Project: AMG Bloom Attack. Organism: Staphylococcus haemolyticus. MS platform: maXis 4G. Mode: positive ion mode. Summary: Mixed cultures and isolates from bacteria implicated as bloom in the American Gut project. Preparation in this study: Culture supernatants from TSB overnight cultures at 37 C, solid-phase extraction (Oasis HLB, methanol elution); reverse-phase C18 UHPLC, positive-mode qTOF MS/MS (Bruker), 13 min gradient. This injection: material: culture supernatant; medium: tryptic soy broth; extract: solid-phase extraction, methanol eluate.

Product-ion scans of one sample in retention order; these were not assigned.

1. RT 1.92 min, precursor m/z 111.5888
ProductMz	81.0415	87.0040	88.9486	96.0110	96.0816	98.0097	99.0221	100.0888	103.0796
Abund	40	100	41	34	45	81	47	33	47

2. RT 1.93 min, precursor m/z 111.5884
ProductMz	81.0350	90.5740	103.5753	111.5878
Abund	5	7	7	100

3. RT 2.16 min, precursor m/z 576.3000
ProductMz	110.0710	155.0925	217.1192	235.1191	245.1277	266.1249	314.1715	315.1729	331.1599	419.7190	420.2202	428.2155	468.2449	576.2994
Abund	35	23	42	24	14	31	100	14	19	23	14	19	14	42

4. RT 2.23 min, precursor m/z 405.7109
ProductMz	84.0798	91.0534	119.0488	120.0803	129.1016	130.0491	136.0750	137.0783	147.0442	147.0757	181.0987	227.1024	244.1292	391.1959
Abund	10	12	12	7	17	7	100	10	13	9	14	6	38	6

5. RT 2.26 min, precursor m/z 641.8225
ProductMz	110.0703	166.0605	217.1184	235.1191	266.1253	269.1071	314.1711	315.1737	363.1787	397.1658	485.2392	485.7422	533.7672	641.8224
Abund	17	15	45	18	14	39	100	18	14	27	23	9	15	54

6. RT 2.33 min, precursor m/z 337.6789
ProductMz	84.0432	130.0489	136.0751	143.1173	144.1201	147.0757	171.1121	227.1021	233.1282	234.1345	244.1291	245.1313	261.1234	268.1650
Abund	7	17	10	71	4	21	15	12	21	2	100	8	16	5

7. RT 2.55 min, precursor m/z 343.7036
ProductMz	112.0865	120.0806	127.0862	142.0978	155.0816	156.0950	169.1085	186.1352	197.1030	214.1300	217.1339	229.1552	230.1577	311.1820
Abund	25	13	20	37	12	17	31	28	15	49	9	100	9	13

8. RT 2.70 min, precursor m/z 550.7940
ProductMz	127.0862	136.0755	155.0817	183.1495	213.0877	217.1340	230.1140	231.1176	235.1447	245.1290	252.1340	263.1394	337.2250	365.2206
Abund	5	29	18	8	9	15	100	10	18	7	5	7	15	19

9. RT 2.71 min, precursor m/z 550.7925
ProductMz	120.0804	133.0601	136.0749	155.0812	183.1490	213.0872	217.1331	230.1135	231.1170	235.1443	245.1277	263.1398	337.2233	365.2190
Abund	6	6	33	21	10	11	15	100	11	17	9	9	13	19

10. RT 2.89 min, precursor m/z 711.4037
ProductMz	86.0953	120.0793	169.1336	199.1075	227.1016	229.1166	245.1269	298.1758	342.1819	344.1818	345.1850	397.2450	496.3128	583.3220
Abund	14	15	12	32	31	10	12	19	16	100	11	22	22	16

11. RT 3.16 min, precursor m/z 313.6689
ProductMz	86.0932	116.0702	117.0742	132.0566	133.0408	160.0495	178.0609	179.0612	183.1492	205.0679	206.0551	217.0716	273.1349	301.1310
Abund	19	76	9	19	10	10	100	10	22	10	30	13	90	21

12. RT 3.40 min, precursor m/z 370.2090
ProductMz	86.0969	132.0582	160.0498	178.0623	183.1459	206.0542	211.1449	229.1548	273.1350	274.1394	301.1277	302.1286	303.1290	307.0688
Abund	27	12	21	62	13	51	10	95	100	26	52	18	10	10

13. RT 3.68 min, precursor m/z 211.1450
ProductMz	86.0932	91.0545	101.0604	116.1003	125.9858	127.0912	150.0873	154.0742	170.9522	182.1406	187.0747	190.9974	195.0891	211.1467
Abund	12	5	5	4	5	7	6	7	5	4	6	5	5	100

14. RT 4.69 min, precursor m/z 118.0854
ProductMz	117.9611	118.0852
Abund	12	100

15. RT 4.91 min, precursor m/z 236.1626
ProductMz	109.0681	113.0385	124.0395	125.0413	140.9491	142.9592	149.0097	189.0671	189.9530	193.9693	194.9659	203.0585	236.1660
Abund	5	4	100	14	11	4	4	4	6	7	6	4	17

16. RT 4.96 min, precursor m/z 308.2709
ProductMz	74.9285	101.9364	109.0742	112.0532	126.1046	148.0887	200.0576	210.0297	240.2344	241.2369	253.8912	284.1814	306.2113	308.2717
Abund	3	4	15	3	8	7	3	3	100	16	4	3	4	60

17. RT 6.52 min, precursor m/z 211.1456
ProductMz	86.0972	98.0259	98.0582	126.0786	126.9601	133.1006	138.1046	138.1245	153.0648	154.0621	183.1529	184.1646	192.0896	211.1462
Abund	24	7	7	5	5	6	4	7	7	4	10	4	8	100

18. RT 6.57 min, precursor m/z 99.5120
ProductMz	88.0018	91.0471	97.0095	98.0048
Abund	30	6	100	14

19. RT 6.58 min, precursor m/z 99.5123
ProductMz	88.0002	97.0085	98.0047	99.5123
Abund	24	100	14	39

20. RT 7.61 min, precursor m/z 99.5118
ProductMz	97.0084	99.5083
Abund	100	17

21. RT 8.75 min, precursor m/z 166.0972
ProductMz	84.0422	104.9949	109.0747	110.1008	119.0585	120.0841	122.0729	124.0880	125.0704	125.0848	134.1033	166.1009
Abund	7	5	4	6	6	13	6	36	14	10	7	100

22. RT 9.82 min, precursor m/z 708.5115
ProductMz	327.0763	328.0836	383.1385	439.2057	440.2020	495.2637	496.2695	551.3290	607.3900	608.3732	663.4547	664.4596	665.4608	708.5121
Abund	26	10	14	35	14	100	22	18	35	8	96	46	12	11

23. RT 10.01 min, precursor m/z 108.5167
ProductMz	74.9358	97.0079	99.5123	101.3393	106.0127	108.5173
Abund	7	49	42	5	18	100

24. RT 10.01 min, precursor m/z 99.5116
ProductMz	74.9351	88.0046	88.9998	97.0085	97.0754	98.0078
Abund	14	32	14	100	5	8

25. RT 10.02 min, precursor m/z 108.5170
ProductMz	86.0075	87.0040	87.0367	88.0030	89.0020	95.0113	96.0083	97.0097	98.0119	100.0127	104.0161	104.9914	106.0128	107.0057
Abund	22	100	10	32	23	26	63	67	21	10	12	10	39	8

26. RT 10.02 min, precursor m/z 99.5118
ProductMz	87.0053	87.1022	88.0041	89.0013	92.9443	96.0076	97.0092	97.1129	98.0078
Abund	5	2	29	4	3	9	100	3	10

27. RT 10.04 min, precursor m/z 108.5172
ProductMz	77.9994	87.0040	88.0049	95.0113	96.0083	97.0107	98.0124	99.0132	99.9458	104.0513	105.0152	106.0103	107.0082
Abund	4	100	4	14	84	13	7	4	4	2	7	4	2

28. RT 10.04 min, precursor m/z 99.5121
ProductMz	77.9988	80.9914	87.0025	88.0037	88.0238	88.0492	90.9492	92.9493	96.0087	96.9153	97.0094	98.0070
Abund	5	3	47	59	4	4	7	7	15	3	100	13

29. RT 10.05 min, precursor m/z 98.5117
ProductMz	74.9310	78.0000	79.0166	86.0048	87.0039	87.0288	88.0017	88.9738	89.9417	89.9627	90.9438	96.0089	97.0101
Abund	3	2	3	8	100	2	10	3	4	2	5	68	23

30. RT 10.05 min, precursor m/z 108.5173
ProductMz	77.9968	82.9951	86.0065	87.0042	87.1196	90.9469	94.0115	95.0117	96.0089	97.0088	99.0143	99.9486	105.0143	106.0116
Abund	2	3	18	97	3	6	3	12	100	5	6	6	21	4

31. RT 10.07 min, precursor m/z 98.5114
ProductMz	77.9987	86.0092	87.0037	87.1016	87.9878	89.1271	90.9496	93.0965	95.0122	96.0088	97.0104
Abund	6	2	93	3	3	2	3	2	9	100	6

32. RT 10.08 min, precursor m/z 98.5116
ProductMz	77.9960	86.0036	87.0033	88.0048	89.0053	90.9465	95.0113	96.0088	97.0076
Abund	6	5	94	5	2	6	6	100	9

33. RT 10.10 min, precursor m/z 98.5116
ProductMz	77.9977	86.0055	87.0035	94.0107	95.0126	96.0076	97.0101
Abund	3	6	100	3	3	61	10

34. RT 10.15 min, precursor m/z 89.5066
ProductMz	77.9984	82.9970	86.0084	87.0034
Abund	8	3	3	100

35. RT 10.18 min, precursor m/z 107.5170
ProductMz	86.0056	87.0035	88.9316	88.9562	89.9658	95.0110	96.0082	98.0144	98.9499	104.0150	105.0160	105.0345
Abund	77	100	19	16	8	79	49	29	8	11	12	18

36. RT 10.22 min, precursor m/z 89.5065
ProductMz	77.9969	86.0061	87.0033
Abund	5	5	100

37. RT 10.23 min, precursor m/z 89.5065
ProductMz	77.9973	86.0051	87.0040	88.0056
Abund	3	6	100	5

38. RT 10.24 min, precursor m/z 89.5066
ProductMz	77.9987	86.0053	87.0034
Abund	4	4	100

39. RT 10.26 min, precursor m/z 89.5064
ProductMz	77.9989	86.0059	87.0033	88.0057
Abund	7	4	100	2

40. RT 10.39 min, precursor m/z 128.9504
ProductMz	82.0616	88.9329	89.9400	107.9488	108.0095	108.9610	116.9758	125.9681	126.9568	128.9521
Abund	26	22	33	48	43	33	20	38	29	100

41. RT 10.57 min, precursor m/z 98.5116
ProductMz	78.0005	81.9594	83.9942	86.0073	87.0036	96.0079
Abund	16	6	12	6	100	65

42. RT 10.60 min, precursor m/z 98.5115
ProductMz	77.9959	78.0091	86.0065	87.0037	90.9496	95.0131	96.0095	97.0099
Abund	16	8	11	73	21	9	100	7

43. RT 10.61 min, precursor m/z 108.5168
ProductMz	86.0067	87.0034	90.9492	96.0086	100.0084	105.0121
Abund	7	100	8	84	5	11

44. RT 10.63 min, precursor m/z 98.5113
ProductMz	77.9985	87.0038	90.9404	96.0079	97.0085
Abund	10	67	6	100	20

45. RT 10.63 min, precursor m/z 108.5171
ProductMz	86.0049	87.0036	87.1154	95.0103	96.0076	98.0021	99.9443	105.0129
Abund	4	63	5	3	100	5	2	21

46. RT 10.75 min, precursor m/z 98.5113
ProductMz	87.0029	88.9999	90.9491	96.0100
Abund	41	9	6	100

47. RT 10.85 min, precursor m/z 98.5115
ProductMz	86.0041	87.0020	90.9266	90.9485	96.0084
Abund	11	24	6	10	100

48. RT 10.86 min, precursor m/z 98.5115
ProductMz	77.9976	87.0041	87.0273	96.0086
Abund	7	82	7	100

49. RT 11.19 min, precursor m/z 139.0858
ProductMz	90.9425	92.0117	96.0665	99.9472	102.9441	116.9612	117.9286	121.0760	127.0614	139.0836
Abund	9	12	8	7	11	11	7	25	8	100

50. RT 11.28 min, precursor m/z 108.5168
ProductMz	77.0002	77.9976	86.0085	87.0029	90.9434	95.9258	96.0079	96.0949	98.0150	104.0195	105.0105
Abund	9	22	6	74	5	3	100	4	10	10	11

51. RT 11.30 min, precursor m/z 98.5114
ProductMz	87.0028	90.9462	96.0088	97.0086
Abund	100	8	61	13

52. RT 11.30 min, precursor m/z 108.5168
ProductMz	77.9976	86.0037	87.0035	95.0126	96.0087	96.0824	97.0127	99.0112	99.9265
Abund	24	14	35	17	100	4	8	14	3

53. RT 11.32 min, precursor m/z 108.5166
ProductMz	77.9963	80.0491	82.9940	86.0041	87.0030	88.0290	90.9429	95.0125	96.0088	98.0150	99.0101
Abund	7	8	8	7	100	9	6	8	87	8	5

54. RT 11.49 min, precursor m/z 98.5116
ProductMz	78.0039	87.0021	90.0273	96.0065
Abund	14	90	16	100

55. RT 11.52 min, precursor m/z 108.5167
ProductMz	86.0115	87.0025	90.9417	95.0130	96.0099	97.0129	98.0144	99.0145	105.0123
Abund	8	100	7	6	72	9	9	6	8

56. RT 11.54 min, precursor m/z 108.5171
ProductMz	79.0487	81.9954	82.9952	86.0060	87.0038	94.0113	95.0137	96.0091	96.8934	96.9815	97.0095	97.1302	99.0155	105.0145
Abund	4	8	14	5	50	5	8	100	8	6	5	4	5	33

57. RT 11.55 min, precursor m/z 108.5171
ProductMz	86.0069	87.0032	87.1021	90.9022	96.0094	98.0172	105.0152
Abund	19	83	6	3	100	9	26

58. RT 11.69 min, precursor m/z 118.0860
ProductMz	74.9381	94.9406	113.9290	118.0844
Abund	8	13	6	100

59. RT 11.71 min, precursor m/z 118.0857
ProductMz	76.9283	85.9478	97.0147	104.9369	118.0841
Abund	15	7	13	9	100

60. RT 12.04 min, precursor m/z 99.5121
ProductMz	74.9350	74.9871	78.9996	87.9776	88.0036	89.9516	95.0328	96.0094	97.0086	98.0052
Abund	4	5	5	6	33	4	6	5	100	18
